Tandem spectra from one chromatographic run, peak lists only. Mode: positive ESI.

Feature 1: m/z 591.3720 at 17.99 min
+++ [above 33% of base peak]:
519.315,591.376
++ [8-33%]:
447.294
+ [below 8%]:
505.336,559.344

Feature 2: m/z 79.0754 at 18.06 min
+++ [above 33% of base peak]:
61.011,63.998
++ [8-33%]:
62.019
+ [below 8%]:
62.990

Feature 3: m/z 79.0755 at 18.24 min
+++ [above 33% of base peak]:
61.011,63.998
++ [8-33%]:
62.019
+ [below 8%]:
62.990

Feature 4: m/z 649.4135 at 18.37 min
+++ [above 33% of base peak]:
577.357,649.421
++ [8-33%]:
505.335
+ [below 8%]:
617.388

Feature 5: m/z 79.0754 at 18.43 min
+++ [above 33% of base peak]:
61.011,63.998
++ [8-33%]:
62.019
+ [below 8%]:
62.990

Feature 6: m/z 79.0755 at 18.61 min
+++ [above 33% of base peak]:
61.011,63.998
++ [8-33%]:
62.019
+ [below 8%]:
62.990

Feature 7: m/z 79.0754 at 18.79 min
+++ [above 33% of base peak]:
61.011,63.998
++ [8-33%]:
62.019
+ [below 8%]:
62.990

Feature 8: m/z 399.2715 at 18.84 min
+++ [above 33% of base peak]:
399.273
+ [below 8%]:
81.070,95.086,107.086,109.101,119.086,133.101,323.219,341.230,355.131,367.248,381.206,381.239,381.262

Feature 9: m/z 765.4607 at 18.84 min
+++ [above 33% of base peak]:
693.441,765.458
++ [8-33%]:
621.419
+ [below 8%]:
733.471

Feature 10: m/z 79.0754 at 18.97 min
+++ [above 33% of base peak]:
61.011,63.998
++ [8-33%]:
62.019
+ [below 8%]:
62.990

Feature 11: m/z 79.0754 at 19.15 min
+++ [above 33% of base peak]:
61.011,63.998
+ [below 8%]:
62.019,62.990

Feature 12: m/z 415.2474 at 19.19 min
+++ [above 33% of base peak]:
415.245
++ [8-33%]:
95.086,109.102,379.237,397.240
+ [below 8%]:
81.070,107.086,119.086,121.102,133.102,135.117,147.117,159.117,397.274

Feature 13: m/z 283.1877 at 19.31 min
+++ [above 33% of base peak]:
283.189
+ [below 8%]:
95.086,109.102,157.102,195.118,209.133,223.076,223.148,227.144,237.164,241.159,255.175,265.159,265.195

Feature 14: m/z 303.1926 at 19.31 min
+++ [above 33% of base peak]:
303.194
++ [8-33%]:
81.070,95.086,107.086,109.101,121.101,135.117,147.117,271.169,285.185,285.222,289.181
+ [below 8%]:
123.117,149.133

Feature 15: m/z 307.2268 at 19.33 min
+++ [above 33% of base peak]:
307.225
++ [8-33%]:
69.070,81.070,83.086,95.086,107.086,109.101,119.086,121.101,123.117,133.101,275.164,289.159,289.216

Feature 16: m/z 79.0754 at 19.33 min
+++ [above 33% of base peak]:
61.011,63.998
++ [8-33%]:
62.019
+ [below 8%]:
62.990

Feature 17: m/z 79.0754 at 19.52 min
+++ [above 33% of base peak]:
61.011,63.998
++ [8-33%]:
62.019
+ [below 8%]:
62.990

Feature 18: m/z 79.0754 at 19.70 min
+++ [above 33% of base peak]:
61.011,63.998
++ [8-33%]:
62.019
+ [below 8%]:
62.990

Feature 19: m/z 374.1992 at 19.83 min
+++ [above 33% of base peak]:
71.086,95.086,107.086,121.101,131.086,208.789,208.799,213.058,259.206,332.958,342.211,354.300,356.227,356.260

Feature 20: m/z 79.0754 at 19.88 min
+++ [above 33% of base peak]:
61.011,63.998
++ [8-33%]:
62.019
+ [below 8%]:
62.990

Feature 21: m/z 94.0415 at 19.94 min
+++ [above 33% of base peak]:
94.042
++ [8-33%]:
66.047
+ [below 8%]:
53.039,65.039

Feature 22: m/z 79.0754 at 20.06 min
+++ [above 33% of base peak]:
61.011,63.998
++ [8-33%]:
62.019
+ [below 8%]:
62.990

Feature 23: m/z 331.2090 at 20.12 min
+++ [above 33% of base peak]:
331.208
+ [below 8%]:
69.070,95.086,109.101,119.086,121.101,123.117,135.117,149.133,159.117,161.132,273.167,299.200,313.216

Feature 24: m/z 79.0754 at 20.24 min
+++ [above 33% of base peak]:
61.011,63.998
++ [8-33%]:
62.019
+ [below 8%]:
62.990

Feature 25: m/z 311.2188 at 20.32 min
+++ [above 33% of base peak]:
311.219
+ [below 8%]:
69.070,81.070,83.085,95.086,109.101,133.101,142.939,142.948,227.042,265.194,279.104,293.188,293.227

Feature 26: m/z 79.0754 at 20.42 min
+++ [above 33% of base peak]:
61.011,63.998
++ [8-33%]:
62.019
+ [below 8%]:
62.990

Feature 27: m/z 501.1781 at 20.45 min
+++ [above 33% of base peak]:
501.179
+ [below 8%]:
73.065,155.032,207.988,227.090,389.053,443.335,469.293,483.308,483.344

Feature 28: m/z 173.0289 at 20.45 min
+++ [above 33% of base peak]:
159.013
++ [8-33%]:
130.982,144.998,173.029
+ [below 8%]:
101.060,111.044,116.966,129.055,131.086,145.102,154.982,155.070,156.998

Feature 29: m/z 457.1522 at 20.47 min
+++ [above 33% of base peak]:
457.153
+ [below 8%]:
345.027,399.308,439.320

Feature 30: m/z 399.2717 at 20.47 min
+++ [above 33% of base peak]:
399.272
+ [below 8%]:
57.070,62.982,83.086,95.086,109.101,123.117,161.132,296.295,341.266,381.241

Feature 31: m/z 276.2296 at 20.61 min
+++ [above 33% of base peak]:
276.230
+ [below 8%]:
92.908

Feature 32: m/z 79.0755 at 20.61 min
+++ [above 33% of base peak]:
61.011,63.998
++ [8-33%]:
62.019
+ [below 8%]:
62.990

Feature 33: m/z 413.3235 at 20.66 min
+++ [above 33% of base peak]:
413.323
+ [below 8%]:
301.142,355.282

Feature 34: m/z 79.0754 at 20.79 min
+++ [above 33% of base peak]:
61.011,63.998
++ [8-33%]:
62.019
+ [below 8%]:
62.990

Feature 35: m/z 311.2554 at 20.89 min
+++ [above 33% of base peak]:
311.256
+ [below 8%]:
57.070,69.070,81.070,82.943,83.086,95.086,97.101,109.101,135.044,135.117,142.939,161.096,225.043

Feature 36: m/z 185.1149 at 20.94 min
+++ [above 33% of base peak]:
185.115
++ [8-33%]:
139.043,157.102
+ [below 8%]:
75.028,143.086

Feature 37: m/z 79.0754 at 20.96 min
+++ [above 33% of base peak]:
61.011,63.998
++ [8-33%]:
62.019
+ [below 8%]:
62.990

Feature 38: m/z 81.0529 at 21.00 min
+++ [above 33% of base peak]:
81.053
++ [8-33%]:
65.994
+ [below 8%]:
53.039,54.042,63.007,64.014,64.986,79.054

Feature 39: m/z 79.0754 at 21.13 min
+++ [above 33% of base peak]:
61.011,63.998
++ [8-33%]:
62.019
+ [below 8%]:
62.990

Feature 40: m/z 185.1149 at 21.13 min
+++ [above 33% of base peak]:
185.115
++ [8-33%]:
139.042,143.086
+ [below 8%]:
121.962,126.092,129.018,129.070,143.110,170.109

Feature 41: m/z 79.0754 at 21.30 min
+++ [above 33% of base peak]:
61.011,63.998
++ [8-33%]:
62.019
+ [below 8%]:
62.990

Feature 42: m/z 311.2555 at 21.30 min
+++ [above 33% of base peak]:
311.256
+ [below 8%]:
57.070,62.982,69.070,71.086,80.037,83.086,85.101,95.086,142.939,161.096,220.951,279.106,302.153

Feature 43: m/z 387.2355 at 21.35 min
+++ [above 33% of base peak]:
387.236
+ [below 8%]:
60.039,62.982,95.086,116.906,142.854,193.065,207.092,229.828,312.019,315.178,329.193,355.069,355.262

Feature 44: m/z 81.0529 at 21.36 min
+++ [above 33% of base peak]:
81.053
++ [8-33%]:
63.007,65.994
+ [below 8%]:
53.039,54.042,64.014,64.986,79.054

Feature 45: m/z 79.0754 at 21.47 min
+++ [above 33% of base peak]:
61.011,63.998
+ [below 8%]:
62.019,62.990

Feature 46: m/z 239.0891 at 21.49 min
+++ [above 33% of base peak]:
239.090
++ [8-33%]:
89.060,225.055
+ [below 8%]:
140.130,194.200

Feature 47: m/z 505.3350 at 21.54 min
+++ [above 33% of base peak]:
505.336
++ [8-33%]:
437.135
+ [below 8%]:
86.993,90.977,105.070,142.939,153.855,166.800,332.404,349.364,368.991,369.147,375.417

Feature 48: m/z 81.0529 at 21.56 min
+++ [above 33% of base peak]:
81.053
++ [8-33%]:
63.007,65.994
+ [below 8%]:
53.039,54.042,64.015,64.986,79.054

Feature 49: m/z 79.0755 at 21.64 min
+++ [above 33% of base peak]:
61.011,63.998
++ [8-33%]:
62.019
+ [below 8%]:
62.990

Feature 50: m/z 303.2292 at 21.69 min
+++ [above 33% of base peak]:
62.982,102.931,107.086,121.101,232.965,285.147,303.232

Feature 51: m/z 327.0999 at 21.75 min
+++ [above 33% of base peak]:
327.100
+ [below 8%]:
57.070,62.982,89.060,142.939,198.965,242.955,255.157

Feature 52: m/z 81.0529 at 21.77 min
+++ [above 33% of base peak]:
81.053
++ [8-33%]:
65.994
+ [below 8%]:
53.039,54.042,63.007,64.014,64.986,79.054

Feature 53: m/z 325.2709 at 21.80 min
+++ [above 33% of base peak]:
325.271
++ [8-33%]:
142.939
+ [below 8%]:
55.029,62.982,86.096,91.055,113.985,233.165,239.196,246.182,252.774,258.158,265.776,272.719

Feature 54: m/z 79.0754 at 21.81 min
+++ [above 33% of base peak]:
61.011,63.998
++ [8-33%]:
62.019
+ [below 8%]:
62.990

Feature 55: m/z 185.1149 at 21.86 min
+++ [above 33% of base peak]:
185.115
+ [below 8%]:
111.018,129.019,139.043

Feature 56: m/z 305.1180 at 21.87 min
+++ [above 33% of base peak]:
305.115
++ [8-33%]:
53.008,57.941,62.982,99.137,273.147

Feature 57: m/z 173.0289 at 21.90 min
+++ [above 33% of base peak]:
159.013
++ [8-33%]:
130.982,144.998,173.029
+ [below 8%]:
101.060,111.044,116.966,131.086,145.102,155.071,156.998,171.014

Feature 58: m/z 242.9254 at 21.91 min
+++ [above 33% of base peak]:
69.070,69.980,87.120,95.086,103.037,106.951,173.133
++ [8-33%]:
159.117

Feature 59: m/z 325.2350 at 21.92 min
+++ [above 33% of base peak]:
142.939,325.235
+ [below 8%]:
51.073,72.019,72.983,86.096,110.893,207.926

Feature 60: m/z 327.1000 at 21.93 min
+++ [above 33% of base peak]:
327.101
+ [below 8%]:
144.935,255.157

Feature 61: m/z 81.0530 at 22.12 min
+++ [above 33% of base peak]:
81.053
++ [8-33%]:
65.994
+ [below 8%]:
53.039,54.042,63.007,64.014,64.986,79.054

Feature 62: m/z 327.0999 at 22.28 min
+++ [above 33% of base peak]:
327.101
+ [below 8%]:
62.982,255.157

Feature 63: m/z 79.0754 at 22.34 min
+++ [above 33% of base peak]:
61.011,63.998
++ [8-33%]:
62.019
+ [below 8%]:
62.990

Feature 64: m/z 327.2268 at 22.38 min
+++ [above 33% of base peak]:
327.227
+ [below 8%]:
57.070,62.982,89.060,94.955,127.112,150.853,255.157,258.096,295.130,308.321

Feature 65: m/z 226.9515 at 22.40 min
+++ [above 33% of base peak]:
90.977
+ [below 8%]:
158.964,174.894

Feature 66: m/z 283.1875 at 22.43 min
+++ [above 33% of base peak]:
283.188
++ [8-33%]:
223.076,251.182
+ [below 8%]:
57.070,62.982,97.111,111.932,195.081,224.115

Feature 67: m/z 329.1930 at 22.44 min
+++ [above 33% of base peak]:
329.193
+ [below 8%]:
62.982,74.075,114.138,129.018,157.013,213.110,215.775,271.151

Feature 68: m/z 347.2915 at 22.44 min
+++ [above 33% of base peak]:
347.292
++ [8-33%]:
95.086,135.117,150.808,157.035,183.892,199.207,284.009,323.941

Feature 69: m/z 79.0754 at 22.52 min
+++ [above 33% of base peak]:
61.011,63.998
++ [8-33%]:
62.019
+ [below 8%]:
62.990

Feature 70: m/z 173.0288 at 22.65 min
+++ [above 33% of base peak]:
159.013
++ [8-33%]:
130.982,144.998,173.029
+ [below 8%]:
111.044,116.966,131.086,141.003,155.071,156.998,171.014

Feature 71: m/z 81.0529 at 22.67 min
+++ [above 33% of base peak]:
81.053
++ [8-33%]:
65.994
+ [below 8%]:
53.039,54.042,63.007,64.015,64.986,79.054

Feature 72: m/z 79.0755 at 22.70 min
+++ [above 33% of base peak]:
61.011,63.998
++ [8-33%]:
62.019
+ [below 8%]:
62.990

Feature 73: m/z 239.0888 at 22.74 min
+++ [above 33% of base peak]:
239.090
++ [8-33%]:
225.055
+ [below 8%]:
52.059,69.963,82.047,94.050,102.859,126.112,128.097,138.102,148.966,193.123

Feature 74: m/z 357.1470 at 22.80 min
+++ [above 33% of base peak]:
357.148
+ [below 8%]:
101.997,345.359

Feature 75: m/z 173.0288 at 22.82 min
+++ [above 33% of base peak]:
159.013
++ [8-33%]:
130.982,144.998,173.029
+ [below 8%]:
73.041,111.044,116.967,131.086,141.002,145.101,154.982,155.071,156.998

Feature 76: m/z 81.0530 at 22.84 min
+++ [above 33% of base peak]:
81.053
++ [8-33%]:
65.994
+ [below 8%]:
53.039,54.042,63.007,64.015,79.054

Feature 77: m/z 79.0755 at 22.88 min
+++ [above 33% of base peak]:
61.011,63.998
++ [8-33%]:
62.019
+ [below 8%]:
62.990

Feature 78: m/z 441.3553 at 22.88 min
+++ [above 33% of base peak]:
441.355
++ [8-33%]:
315.157
+ [below 8%]:
171.005,189.016,305.170

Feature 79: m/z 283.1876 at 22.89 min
+++ [above 33% of base peak]:
283.188
++ [8-33%]:
251.181
+ [below 8%]:
71.086,82.940,83.086,110.097,121.908,134.865,142.939,222.283

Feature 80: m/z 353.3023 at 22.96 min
+++ [above 33% of base peak]:
353.303
+ [below 8%]:
61.942,73.103,80.060,80.948,95.086,145.828,164.169,169.893,193.012,208.152,222.238,308.295

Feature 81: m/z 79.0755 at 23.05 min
+++ [above 33% of base peak]:
61.011,63.998
++ [8-33%]:
62.019
+ [below 8%]:
62.990

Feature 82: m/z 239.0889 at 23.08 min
+++ [above 33% of base peak]:
239.090
++ [8-33%]:
225.055
+ [below 8%]:
65.089,137.141

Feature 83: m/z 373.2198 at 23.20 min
+++ [above 33% of base peak]:
373.220
+ [below 8%]:
62.982,113.049,121.134,184.910,185.915,207.922,207.933,243.138,271.760,300.197,341.115

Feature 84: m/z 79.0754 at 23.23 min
+++ [above 33% of base peak]:
61.011,63.998
+ [below 8%]:
62.019,62.990

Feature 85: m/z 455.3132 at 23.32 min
+++ [above 33% of base peak]:
455.310
++ [8-33%]:
315.157,329.173
+ [below 8%]:
171.006,189.016,194.903,237.132,287.154,289.159,305.111,319.186,327.101,387.158,437.367

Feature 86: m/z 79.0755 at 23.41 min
+++ [above 33% of base peak]:
61.011,63.998
+ [below 8%]:
62.019,62.990

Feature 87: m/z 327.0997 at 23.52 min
+++ [above 33% of base peak]:
327.100
+ [below 8%]:
57.070,61.937,61.996,62.982,68.984,89.060,233.036,255.157,306.749

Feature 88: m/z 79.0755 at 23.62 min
+++ [above 33% of base peak]:
61.011,63.998
++ [8-33%]:
62.019
+ [below 8%]:
62.990

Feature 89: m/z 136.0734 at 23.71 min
+++ [above 33% of base peak]:
136.076
++ [8-33%]:
87.110

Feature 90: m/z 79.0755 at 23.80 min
+++ [above 33% of base peak]:
61.011,63.998
++ [8-33%]:
62.019
+ [below 8%]:
62.990

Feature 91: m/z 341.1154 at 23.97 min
+++ [above 33% of base peak]:
341.116
+ [below 8%]:
56.051,57.070,71.086,83.920,90.977

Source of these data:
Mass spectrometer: Q Exactive HF
This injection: method: LC-HRMS Q Exactive HF, positive mode; material: river surface water; extract: solid-phase extraction (HLB disk), acetonitrile/water 10:90; setting: river, Luxembourg monitoring
Dataset: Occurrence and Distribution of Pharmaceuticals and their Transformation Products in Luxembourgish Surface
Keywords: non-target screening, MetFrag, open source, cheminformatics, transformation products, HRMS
